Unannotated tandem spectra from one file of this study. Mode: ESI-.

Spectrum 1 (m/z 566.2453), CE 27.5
{59.0138, 3},{61.9883, 100}

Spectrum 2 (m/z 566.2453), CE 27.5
{61.9883, 100}

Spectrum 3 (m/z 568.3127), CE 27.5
{59.0138, 65},{61.9883, 100},{101.0019, 25},{130.9026, 20},{259.2097, 24},{395.0500, 30}
{397.8448, 26}

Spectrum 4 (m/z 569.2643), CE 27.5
{99.9258, 7},{116.9286, 100},{117.9287, 2}

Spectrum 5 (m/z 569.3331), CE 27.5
{59.0138, 100}

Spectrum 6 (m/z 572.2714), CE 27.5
{59.0138, 5},{61.9883, 100},{350.2062, 2},{512.2977, 2},{536.1914, 2}

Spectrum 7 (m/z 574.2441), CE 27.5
{61.9884, 3},{78.9591, 14},{79.9574, 3},{96.9601, 100},{196.0379, 5},{279.2328, 27}
{476.2780, 8},{574.2509, 6}

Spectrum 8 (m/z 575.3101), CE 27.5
{59.0140, 2},{61.9882, 8},{71.0502, 2},{78.9589, 15},{152.9960, 5},{221.1557, 3}
{235.1698, 22},{242.0788, 5},{275.2015, 24},{293.2124, 87},{294.2148, 3},{296.2305, 3}
{300.3114, 2},{306.8872, 2},{436.9638, 2},{518.2110, 5},{518.2884, 100},{519.2919, 4}

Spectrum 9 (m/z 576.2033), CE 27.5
{61.9883, 6},{78.9590, 100},{80.9652, 9},{99.9258, 17},{100.9334, 7},{114.9496, 8}
{115.9209, 9},{116.9288, 8},{141.9603, 16},{152.9960, 65},{178.8842, 10},{179.8921, 22}
{180.9001, 9},{196.8948, 30},{235.9182, 9},{279.2329, 25},{433.2349, 6},{499.1567, 7}
{516.1570, 9},{540.1827, 17},{558.1920, 12},{576.2030, 55}

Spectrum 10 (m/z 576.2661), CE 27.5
{61.9883, 100}

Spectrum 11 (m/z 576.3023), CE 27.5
{61.9883, 100}

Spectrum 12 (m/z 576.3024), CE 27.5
{61.9883, 100}

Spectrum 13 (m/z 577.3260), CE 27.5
{61.9882, 5},{78.9590, 10},{152.9958, 9},{168.0434, 2},{195.1390, 19},{242.0792, 3}
{277.1851, 3},{277.2170, 16},{295.2277, 99},{449.2287, 5},{492.2750, 3},{520.3044, 100}
{521.3062, 2},{577.3251, 4}

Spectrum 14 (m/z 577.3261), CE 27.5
{61.9882, 3},{78.9590, 12},{152.9955, 5},{168.0433, 2},{171.1027, 18},{242.0803, 3}
{277.2170, 31},{295.2278, 60},{449.2288, 3},{520.3042, 100},{521.3093, 3},{577.3270, 5}

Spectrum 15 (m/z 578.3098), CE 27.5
{78.9591, 14},{138.0687, 2},{140.0119, 5},{170.0588, 3},{196.0381, 2},{214.0485, 6}
{233.1902, 2},{235.2068, 2},{239.1645, 3},{251.2016, 10},{277.1808, 85},{278.1845, 2}
{279.1964, 36},{295.1914, 100},{296.1950, 3},{363.2542, 18},{381.2646, 9},{492.2367, 21}
{578.3098, 63}

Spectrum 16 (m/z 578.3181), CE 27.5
{61.9883, 100},{96.9600, 2}

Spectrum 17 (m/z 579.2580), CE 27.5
{59.0137, 28},{61.9883, 21},{72.0403, 9},{200.9996, 10},{245.1907, 24},{253.0936, 32}
{289.1807, 97},{307.1907, 100},{579.2543, 13}

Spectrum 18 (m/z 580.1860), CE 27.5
{61.9883, 25},{120.0125, 100}

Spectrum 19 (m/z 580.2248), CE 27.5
{59.0138, 2},{61.9883, 100},{89.0244, 2},{520.2487, 3}

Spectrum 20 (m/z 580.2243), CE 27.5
{61.9883, 100}

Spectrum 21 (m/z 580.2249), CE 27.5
{61.9883, 100},{125.0244, 2},{289.0720, 5},{290.0757, 5}

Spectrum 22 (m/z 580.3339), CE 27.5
{61.9883, 100},{80.9650, 2},{96.9601, 8}

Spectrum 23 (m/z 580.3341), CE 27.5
{61.9883, 100},{96.9603, 2}

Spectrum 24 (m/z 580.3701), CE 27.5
{61.9883, 100},{96.9602, 4}

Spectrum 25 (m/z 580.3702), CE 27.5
{61.9883, 100},{78.9590, 15},{79.9573, 3},{80.9652, 5},{96.9601, 50},{152.9958, 4}
{255.2328, 8},{281.2477, 2},{483.2719, 4},{537.1956, 4}

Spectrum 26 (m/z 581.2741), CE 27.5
{59.0138, 100},{61.9883, 12},{77.9425, 9},{157.8532, 10},{309.2056, 10},{431.9285, 11}

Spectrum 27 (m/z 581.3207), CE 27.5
{61.9883, 100},{279.2329, 4},{280.2364, 5},{281.2390, 4},{282.2421, 2},{507.3174, 4}

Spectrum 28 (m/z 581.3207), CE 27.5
{61.9883, 100}

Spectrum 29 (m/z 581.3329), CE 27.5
{59.0138, 100}

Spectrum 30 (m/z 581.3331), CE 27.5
{59.0138, 100}

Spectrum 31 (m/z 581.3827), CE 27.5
{52.4382, 64},{56.6290, 56},{57.7709, 72},{63.4203, 63},{70.8712, 100},{136.7909, 62}
{164.7118, 60},{504.8923, 77},{524.7048, 83}

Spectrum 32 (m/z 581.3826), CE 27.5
{71.0081, 99},{122.9930, 100},{304.0319, 83},{387.3678, 91},{456.5045, 92}

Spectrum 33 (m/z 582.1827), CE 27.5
{61.9883, 100}

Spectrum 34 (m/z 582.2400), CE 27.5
{61.9883, 100}

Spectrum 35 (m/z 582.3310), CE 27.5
{61.9884, 2},{65.0145, 100}

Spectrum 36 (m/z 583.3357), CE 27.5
{61.9883, 100},{281.2488, 3}

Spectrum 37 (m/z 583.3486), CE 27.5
{59.0138, 100},{319.2259, 4}

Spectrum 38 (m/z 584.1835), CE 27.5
{61.9883, 100}

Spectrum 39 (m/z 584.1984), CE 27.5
{61.9883, 100},{82.9541, 2}

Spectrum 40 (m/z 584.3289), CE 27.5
{59.0138, 2},{61.9883, 100}

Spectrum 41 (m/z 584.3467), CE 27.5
{65.0145, 100}

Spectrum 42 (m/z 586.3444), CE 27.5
{61.9883, 100}

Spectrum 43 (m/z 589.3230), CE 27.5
{72.9929, 2},{75.0087, 100}

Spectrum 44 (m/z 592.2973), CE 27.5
{61.9883, 100},{80.9651, 3}

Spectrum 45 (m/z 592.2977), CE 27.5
{61.9883, 100},{121.0296, 11},{209.0456, 6}

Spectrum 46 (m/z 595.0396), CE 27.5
{59.0138, 2},{99.9258, 11},{116.9286, 100}

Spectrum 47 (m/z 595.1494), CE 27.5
{59.0138, 4},{61.9883, 4},{120.9966, 100},{192.9966, 5},{207.0659, 5},{208.0201, 4}
{223.0432, 11}

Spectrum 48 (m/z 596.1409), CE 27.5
{61.9878, 2},{70.9108, 1},{70.9328, 1},{109.0295, 3},{119.8331, 1},{121.0296, 10}
{133.0296, 4},{209.0456, 7},{210.0486, 3},{233.2314, 2},{328.2807, 2},{340.0823, 5}
{391.0452, 2},{476.0997, 6},{596.1413, 100}

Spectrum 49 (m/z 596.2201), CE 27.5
{61.9883, 100}

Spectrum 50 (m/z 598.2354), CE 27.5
{61.9883, 100},{538.2620, 2}

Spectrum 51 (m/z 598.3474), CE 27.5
{59.0138, 100},{103.0150, 96}

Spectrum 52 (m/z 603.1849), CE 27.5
{61.9882, 100},{169.0296, 82},{195.0659, 77},{528.8893, 78}

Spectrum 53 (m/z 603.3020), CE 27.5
{60.9930, 7},{87.0088, 4},{88.9880, 49},{89.0244, 100},{103.9204, 7},{148.9099, 6}
{324.9758, 2}

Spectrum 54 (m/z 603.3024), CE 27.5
{60.9930, 5},{85.0044, 6},{87.0087, 4},{88.9881, 34},{89.0244, 100}

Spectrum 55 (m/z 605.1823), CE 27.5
{78.9590, 100},{99.9259, 9},{100.9337, 14},{115.9208, 26},{116.9286, 25},{152.9959, 31}
{164.9049, 8},{171.0064, 6},{172.9550, 7},{178.8844, 10},{179.8921, 32},{180.9000, 22}
{181.9078, 6},{196.8948, 38},{205.9072, 8},{235.9172, 8},{236.9261, 23},{277.2172, 5}
{497.1406, 6},{569.1626, 8},{587.1707, 7},{605.1819, 55}

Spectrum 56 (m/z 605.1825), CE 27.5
{78.9590, 100},{96.9602, 8},{99.9257, 11},{100.9336, 16},{115.9208, 24},{116.9286, 28}
{152.9960, 34},{172.9547, 6},{178.8846, 12},{179.8923, 30},{180.9001, 28},{181.9080, 7}
{196.8949, 37},{205.9074, 10},{235.9190, 9},{236.9261, 22},{277.2173, 6},{497.1363, 8}
{514.1439, 7},{569.1614, 12},{587.1703, 10},{605.1823, 76}

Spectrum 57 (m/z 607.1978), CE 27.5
{78.9590, 100},{85.0044, 21},{99.9261, 7},{100.9337, 14},{115.9209, 18},{116.9286, 26}
{152.9960, 34},{164.9046, 7},{172.9544, 6},{178.8841, 8},{179.8921, 25},{180.9004, 18}
{196.8949, 38},{205.9076, 6},{235.9180, 6},{236.9264, 20},{279.2316, 7},{499.1559, 9}
{516.1586, 7},{571.1808, 8},{589.1876, 7},{607.1972, 79}

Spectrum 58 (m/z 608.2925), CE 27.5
{61.9883, 100}

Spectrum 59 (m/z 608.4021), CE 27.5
{61.9883, 100},{78.9590, 2}

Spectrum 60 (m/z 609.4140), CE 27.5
{74.0086, 83},{184.8626, 72},{255.2347, 81},{445.8430, 100}

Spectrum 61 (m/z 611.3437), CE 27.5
{59.0138, 100},{61.9881, 4},{96.9600, 4}

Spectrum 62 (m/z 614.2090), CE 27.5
{61.9883, 100}

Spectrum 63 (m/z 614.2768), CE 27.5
{78.9592, 3},{79.9574, 2},{96.9601, 100}

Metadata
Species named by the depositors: Sagittaria trifolia
Mass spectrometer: Q Exactive
Dataset: Reference metabolome of Sagittaria trifolia, several tissues, redundant spectra removed
